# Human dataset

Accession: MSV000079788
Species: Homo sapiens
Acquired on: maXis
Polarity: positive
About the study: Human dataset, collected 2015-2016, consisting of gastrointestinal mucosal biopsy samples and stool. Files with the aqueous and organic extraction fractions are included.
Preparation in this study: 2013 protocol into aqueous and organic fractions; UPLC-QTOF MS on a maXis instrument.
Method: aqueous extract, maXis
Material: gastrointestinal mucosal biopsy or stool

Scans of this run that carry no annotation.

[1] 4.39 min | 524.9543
vs (>70%): 120.078
s (30-70%): 129.099	187.103	226.147	233.161
m (10-30%): 93.042	101.067	110.071	127.085	130.087	141.101	147.111	152.053	157.130	159.085	169.064	181.051	185.095	186.121	187.139	195.106	201.122	213.086	216.133	228.133	229.113	234.164	325.212

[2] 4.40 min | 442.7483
vs (>70%): 201.119
s (30-70%): 129.100	143.080	213.083
m (10-30%): 104.053	110.068	127.083	130.081	138.088	155.079	156.103	173.124	183.111	185.089	191.080	226.151	228.128	229.112	246.173	283.171	344.121	344.151	411.265	441.185
w (<10%): 186.097	200.140	202.126	280.168

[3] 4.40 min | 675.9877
vs (>70%): 129.099
s (30-70%): 110.069	130.061	136.075	159.088	169.095	200.134	203.060	226.150	227.096	240.087	283.164	325.178	405.224
m (10-30%): 111.073	169.129	186.122	199.102	201.105	234.125	240.128	262.163	290.112	297.149	299.163	395.183	514.292	633.289

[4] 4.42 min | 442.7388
vs (>70%): 201.117
s (30-70%): 104.048	129.098	143.076	183.141	213.080	226.146
m (10-30%): 112.042	136.054	141.094	144.082	152.052	155.074	174.126	183.102	200.131	219.075	229.107	234.105	267.144	283.166	293.151	343.151	344.124	382.229	383.223	411.210	411.253

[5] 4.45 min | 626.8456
vs (>70%): 624.020
s (30-70%): 120.079
m (10-30%): 110.067	121.083	129.099	147.110	155.078	171.078	183.147	199.184	201.121	215.135	233.159	311.143	325.180	542.001	559.999	623.027	625.029
w (<10%): 171.110	175.096	185.089	195.109	212.093	240.121	258.110	261.152	335.176

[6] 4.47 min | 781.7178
vs (>70%): 147.072	214.115	285.149	356.186	427.219
s (30-70%): 143.078	169.094	215.117	218.109	226.114	240.130	244.124	311.165	327.163	328.192	382.199	498.258	499.252	524.273	569.289	640.325
m (10-30%): 129.101	130.048	130.082	257.156	416.204	641.325	749.379

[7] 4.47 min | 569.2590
vs (>70%): 110.068	136.073	237.120
s (30-70%): 120.079	129.100
m (10-30%): 111.070	152.064	157.095	157.135	162.099	166.058	171.068	174.089	176.104	183.108	183.146	187.104	207.119	212.110	225.095	228.131	229.112	235.115	236.116	282.109	298.125	355.163	369.166

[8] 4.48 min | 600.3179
vs (>70%): 110.068	120.080	129.099
s (30-70%): 136.072	143.116	147.105	159.072	159.090	171.108	198.082	201.119	209.102	213.080	213.149	228.132	260.192
m (10-30%): 130.084	156.074	169.094	185.160	195.113	211.144	214.150	327.119	370.201	411.084	471.287	537.251

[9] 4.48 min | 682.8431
vs (>70%): 173.125
s (30-70%): 110.069	120.076	129.099	155.078	159.086	169.133	225.092	231.090	240.128
m (10-30%): 102.053	130.055	130.083	136.071	143.118	147.075	183.147	201.120	217.075	217.131	227.095	229.111	254.110	285.124	311.125	339.201	477.253	486.230

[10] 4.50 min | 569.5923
vs (>70%): 110.069	136.073	237.118
s (30-70%): 120.079	129.099	137.077	143.077	175.115	235.111	236.115	238.119	265.112	351.158	382.177
m (10-30%): 102.051	118.082	133.058	166.056	185.089	192.107	195.109	198.084	201.118	202.088	207.117	225.090	312.150	540.741

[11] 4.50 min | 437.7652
vs (>70%): 187.139
s (30-70%): 213.153
m (10-30%): 110.055	111.081	112.045	129.097	133.085	136.099	140.103	142.119	143.116	165.106	171.113	173.130	175.113	185.163	186.120	188.144	195.120	204.131	214.155	215.132	215.153	302.150	326.242	335.168	365.192	387.192

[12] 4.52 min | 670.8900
vs (>70%): 129.103	229.156
s (30-70%): 110.071	120.082	156.077	171.110	173.129	186.124	187.107	201.123	213.089	341.203	344.198	422.247	440.255
m (10-30%): 136.074	159.112	212.100	227.102	235.130	274.115	284.139	296.203	297.159	327.158	386.204	443.243	622.033

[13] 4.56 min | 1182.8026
vs (>70%): 204.087
s (30-70%): 138.054	168.067	186.077	366.138
m (10-30%): 144.068	205.088	367.140	787.445
w (<10%): 126.055	136.074	139.055	169.069	175.122	376.195	446.270	495.257	512.201	545.217	617.351	730.418	815.343	858.466	1005.539	1052.545	1092.592	1094.577	1107.353

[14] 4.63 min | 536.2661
vs (>70%): 251.115
s (30-70%): 120.078	206.094	248.154	446.247
m (10-30%): 104.050	129.099	130.062	132.077	147.109	171.108	181.093	199.102	207.104	233.158	252.116	279.108	282.137	330.172	349.197	359.182	428.237	447.250
w (<10%): 121.080	130.083	158.092	185.086	230.143

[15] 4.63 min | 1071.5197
vs (>70%): 1071.523
s (30-70%): 446.249
m (10-30%): 593.304
w (<10%): 126.053	138.050	199.105	248.154	251.110	261.141	279.108	282.137	330.172	341.166	349.195	359.172	376.161	392.195	428.238	447.249	461.209	462.215	477.247	495.184	599.297	609.262	626.290	680.333	954.780

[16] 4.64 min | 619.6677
vs (>70%): 539.990
s (30-70%): 477.974	558.000
m (10-30%): 289.934	331.944	351.949	393.959	413.966	415.960	455.974	475.979	540.990
w (<10%): 125.987	129.099	201.119	227.096	269.930	290.922	291.932	329.951	333.939	353.946	354.928	373.952	395.955	416.953	457.973	478.982

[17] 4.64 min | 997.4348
vs (>70%): 204.080
s (30-70%): 138.050	168.060	186.072	366.128
m (10-30%): 126.052	127.054	144.061	187.075	199.098	205.084	367.132
w (<10%): 120.077	127.039	129.098	145.064	169.060	235.099	244.125	298.133	359.232	446.263	512.190	514.233	612.301	787.423	859.451	911.394

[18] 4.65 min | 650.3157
vs (>70%): 129.098
s (30-70%): 110.067	201.119
m (10-30%): 120.075	136.070	146.057	159.085	166.087	169.094	169.129	173.127	175.110	213.080	222.132	226.150	229.112	238.148	247.138	256.157	260.183	281.179	307.172	314.170	320.154	356.155	427.170	565.771	616.366

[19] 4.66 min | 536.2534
vs (>70%): 251.108
s (30-70%): 120.075	206.089	248.148	446.237
m (10-30%): 104.047	129.095	130.058	132.074	147.105	158.089	171.104	181.087	207.098	233.153	252.110	279.101	282.129	349.189	447.240
w (<10%): 130.079	199.097	230.139	253.105	261.146	330.164	359.172	428.228

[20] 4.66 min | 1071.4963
vs (>70%): 1071.498
s (30-70%): 446.236
m (10-30%): 279.104	447.241	461.195	479.212	680.324
w (<10%): 129.095	155.075	199.097	204.077	213.076	226.143	230.133	231.085	248.146	251.110	280.102	349.194	366.130	382.177	404.132	428.238	448.247	473.160	535.209	593.293	927.408

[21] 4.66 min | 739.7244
vs (>70%): 568.316
s (30-70%): 110.065	226.144	256.151	471.266	569.317
m (10-30%): 129.095	136.069	143.072	147.106	173.082	173.118	183.142	187.098	197.113	199.135	201.098	229.091	245.061	257.154	294.163	328.147	440.222	486.228	526.289	570.322	667.379	682.316

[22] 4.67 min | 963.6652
vs (>70%): 787.398
s (30-70%): 120.074	136.068	168.055	175.111	204.076	356.130	366.123	788.399	858.430
m (10-30%): 129.094	189.075	199.099	201.113	202.109	243.094	254.135	341.089	367.174	446.255	538.264	565.232	566.245	616.353	657.258	657.290	722.866	859.428

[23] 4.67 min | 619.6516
vs (>70%): 539.978
s (30-70%): 477.961	557.986
m (10-30%): 331.937	393.949	413.955	415.951	455.964	475.971
w (<10%): 267.930	269.921	274.916	287.935	289.927	290.914	291.923	311.930	333.934	351.941	352.926	353.936	373.942	457.963	478.957	493.976	495.977	540.979	601.986

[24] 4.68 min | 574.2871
vs (>70%): 110.068	159.086	237.124
s (30-70%): 120.075	129.097	136.073	166.055	170.054	187.103	201.115	227.091	251.138	350.207
m (10-30%): 130.058	169.087	173.122	175.114	186.116	200.128	209.130	219.074	220.099	240.127	277.114	325.168	388.189	451.250	514.258

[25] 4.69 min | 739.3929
vs (>70%): 129.095	568.320
s (30-70%): 102.050	110.064	136.071	159.084	171.137	199.101	199.176	226.147	228.125	229.089	229.112	569.326
m (10-30%): 127.083	155.113	173.120	181.056	192.093	217.075	231.080	294.168	471.277	491.186	547.298	550.320	652.332	653.355

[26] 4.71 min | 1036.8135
vs (>70%): 187.068	245.078	316.106	787.433	858.459
s (30-70%): 120.078	207.109	239.151	244.090	272.160	288.198	329.150	358.125	387.148	446.261	488.188	553.214	616.359	788.424	789.419	859.480	860.328	860.374	907.363	951.891	952.911	1005.531	1009.468

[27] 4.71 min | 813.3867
vs (>70%): 216.093	318.158
s (30-70%): 199.107	213.082	284.122	344.148
m (10-30%): 120.078	129.101	155.080	156.073	185.089	199.068	211.139	221.107	226.154	233.157	240.093	257.121	261.155	275.122	300.149	324.114	327.121	345.145	348.185	497.266	605.267	606.264

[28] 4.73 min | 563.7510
vs (>70%): 237.118
m (10-30%): 110.068	120.079	129.100	136.072	166.059	174.088	192.099	235.116	238.119	265.113	382.171
w (<10%): 162.100	193.092	207.116	219.108	220.112	228.121	229.114	245.127	257.137	266.117	270.186	283.135	285.130	338.193	364.170	400.157

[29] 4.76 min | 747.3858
vs (>70%): 129.100	258.141	412.212
s (30-70%): 110.069	120.078	145.093	157.095	159.075	173.093	186.123	199.103	205.092	213.081	213.116	318.174	331.154	341.172	359.187	384.217	394.200	413.217	430.221	525.290
m (10-30%): 102.053	183.109	287.132	323.166	444.235

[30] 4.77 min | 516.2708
vs (>70%): 516.273
s (30-70%): 120.079	233.157	326.164	513.265
m (10-30%): 110.068	121.082	129.101	136.072	144.074	152.055	155.085	159.091	169.071	173.048	173.125	175.117	199.100	200.132	201.120	207.112	213.076	232.046	235.116	284.113	318.115	388.653	491.810

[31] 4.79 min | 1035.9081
vs (>70%): 388.090	501.173	572.207	643.243
s (30-70%): 756.334
m (10-30%): 157.133	158.041	231.055	389.096	426.138	473.178	501.264	502.177	573.210	574.207	644.247	855.397	1035.905
w (<10%): 185.123	195.110	229.115	256.165	273.067	274.083	387.209	643.350	757.331	1001.342

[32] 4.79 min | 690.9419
vs (>70%): 129.101	201.119	231.056	256.162	388.090
s (30-70%): 110.069	120.078	130.049	136.074	143.081	157.129	158.042	185.126	185.161	203.065	211.140	229.116	273.067	298.140	324.076	355.227	389.092	426.139	473.169	572.209
m (10-30%): 284.192	344.140	413.123

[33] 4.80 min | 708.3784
vs (>70%): 120.078	233.162
s (30-70%): 129.101	261.155
m (10-30%): 103.053	110.069	130.104	136.072	173.120	183.109	187.067	187.104	201.095	201.121	215.132	216.131	217.131	227.095	234.163	237.130	270.140	287.160	288.151	332.188	397.207	401.197	401.236	498.252

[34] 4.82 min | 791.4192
vs (>70%): 237.134
s (30-70%): 110.071	129.102	159.091	166.062	186.124	209.139	350.218	659.346
m (10-30%): 120.082	136.074	173.092	187.071	199.108	214.120	220.108	232.141	238.137	240.133	244.090	251.153	380.192	416.255	451.269	457.191	660.344	750.411	758.415

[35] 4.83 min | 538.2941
vs (>70%): 538.296
s (30-70%): 133.085	251.124
m (10-30%): 110.073	119.074	120.080	129.102	130.091	136.065	143.117	173.129	185.095	195.088	206.098	213.091	221.141	233.077	237.136	242.154	248.160	252.129	279.119	301.162	349.208	446.258	524.274	535.278	535.778

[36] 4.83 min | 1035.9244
vs (>70%): 572.219	643.254
s (30-70%): 204.087	388.094	473.188	501.183
m (10-30%): 129.104	155.081	158.044	197.130	202.124	213.094	226.116	231.058	273.078	274.071	342.106	355.237	373.159	385.185	476.256	558.187	589.282	618.325	626.253	631.307	1029.885	1035.929

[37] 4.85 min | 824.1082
vs (>70%): 129.102
s (30-70%): 110.070	120.084	159.089	169.097	173.125	183.116	185.091	197.133	201.083	201.121	212.103	213.083	226.119	229.120	230.114	237.129	240.131	241.087	244.093	342.166	360.167	383.193	460.286	602.834	603.835	691.348
m (10-30%): 256.129

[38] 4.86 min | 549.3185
vs (>70%): 133.086
s (30-70%): 144.077	177.113
m (10-30%): 102.066	129.103	131.072	135.097	136.078	146.095	153.106	155.099	158.093	166.092	178.117	185.084	187.107	187.144	188.102	195.109	201.121	213.084	221.139	243.118	331.170	349.164	375.196	419.215	480.257

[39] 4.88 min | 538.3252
vs (>70%): 133.086	251.122
s (30-70%): 102.065	110.071	120.079	124.083	155.098	177.110
m (10-30%): 101.065	111.069	136.069	166.081	171.109	175.120	187.111	199.110	213.154	215.102	226.116	230.144	261.157	310.194	329.156	342.173	359.191	438.204	446.259	535.782

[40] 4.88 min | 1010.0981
vs (>70%): 231.061	388.098	501.180	572.221
s (30-70%): 273.073	343.210	389.104	473.187	573.227	643.260
m (10-30%): 136.076	155.086	158.046	175.116	186.076	211.142	226.122	256.166	286.102	360.105	370.090	387.177	455.169	458.227	459.237	644.263	756.339	855.396

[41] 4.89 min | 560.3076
vs (>70%): 560.310
m (10-30%): 102.054	110.072	120.079	129.103	133.085	136.075	159.089	177.112	199.181	201.126	209.098	226.152	227.177	233.151	557.297
w (<10%): 129.068	130.109	181.110	187.140	191.081	203.065	215.144	312.200	314.040	469.309	472.260	557.797

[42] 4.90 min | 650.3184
vs (>70%): 110.070	129.101	159.091	160.081	201.118
s (30-70%): 101.073	120.079	133.060	136.079	173.094	175.122	187.105	205.100	213.087	216.099	226.158	227.069	244.092	266.117	315.145	329.162	340.149	355.137	362.219	373.136	383.199	444.163	622.291

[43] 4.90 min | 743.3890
vs (>70%): 129.102
s (30-70%): 110.072	155.082	159.091	175.120	186.125	187.107	191.081	202.131	215.099	217.135	226.155	258.146
m (10-30%): 101.070	115.086	131.082	136.076	183.147	197.132	200.105	201.122	245.130	328.203	341.180	342.178	400.217	659.357	688.306

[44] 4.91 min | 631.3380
vs (>70%): 129.103	237.136
s (30-70%): 110.071	120.081	130.048	147.114	159.094	160.092	166.060	173.130	186.125	195.108	199.179	212.107	213.086	214.112	226.154	227.101	238.138	240.129	251.150	345.216	350.220	399.236	597.324
m (10-30%): 113.070	130.061	167.081

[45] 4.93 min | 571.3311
vs (>70%): 133.086	177.112
s (30-70%): 102.068	120.078	129.102	166.087	221.138
m (10-30%): 102.096	124.079	129.073	130.063	144.075	155.101	158.095	159.089	167.090	183.110	187.107	199.096	201.123	215.140	287.141	290.154	314.163	391.181	437.232	569.309	571.330

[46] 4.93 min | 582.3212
vs (>70%): 582.320
m (10-30%): 177.113
w (<10%): 110.071	111.043	120.083	125.067	127.088	129.100	133.087	134.094	144.078	152.056	166.089	173.128	175.104	183.152	188.105	198.126	201.076	201.122	213.085	221.134	226.115	226.153	227.098	240.139	427.189	579.310

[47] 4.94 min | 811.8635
vs (>70%): 260.087
s (30-70%): 104.052	110.072	126.052	129.101	145.060	159.091	171.076	185.165	186.126	188.102	198.088	213.163	216.100	217.100	247.077	268.162	270.168	283.180	328.189	331.123	346.143	357.141	374.170	402.162	442.279	539.325	702.389

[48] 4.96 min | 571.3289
vs (>70%): 136.076	237.123
s (30-70%): 110.072	120.079	121.067	129.101	144.077	177.111	192.098	193.098	235.120	400.160
m (10-30%): 101.068	103.055	122.066	135.069	141.103	152.055	166.061	166.088	207.124	221.140	236.123	267.125	308.169	422.234	497.217	567.309

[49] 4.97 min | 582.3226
vs (>70%): 133.086	582.319
s (30-70%): 102.067	129.101	155.100	177.111
m (10-30%): 111.073	124.079	131.071	134.093	136.073	146.093	199.129	226.155	265.161	579.817
w (<10%): 110.071	120.082	164.102	175.098	185.094	187.140	188.100	272.159	378.179	380.188	497.219	557.275

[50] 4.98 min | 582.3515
vs (>70%): 133.086
s (30-70%): 102.067	155.098	177.112
m (10-30%): 110.073	111.073	120.080	124.078	129.101	131.070	136.060	136.078	141.063	144.075	146.094	157.096	168.110	175.091	194.087	197.126	199.106	201.125	240.137	270.108
w (<10%): 173.127	181.092	205.103	252.093

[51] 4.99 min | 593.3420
vs (>70%): 133.086	177.112
s (30-70%): 144.078	188.104	221.139
m (10-30%): 101.071	102.069	120.080	124.079	129.100	132.101	134.091	155.098	166.090	180.100	183.114	210.116	213.088	217.137	226.156	227.105	257.125	269.166	305.158	309.192	331.181	427.170
w (<10%): 175.094
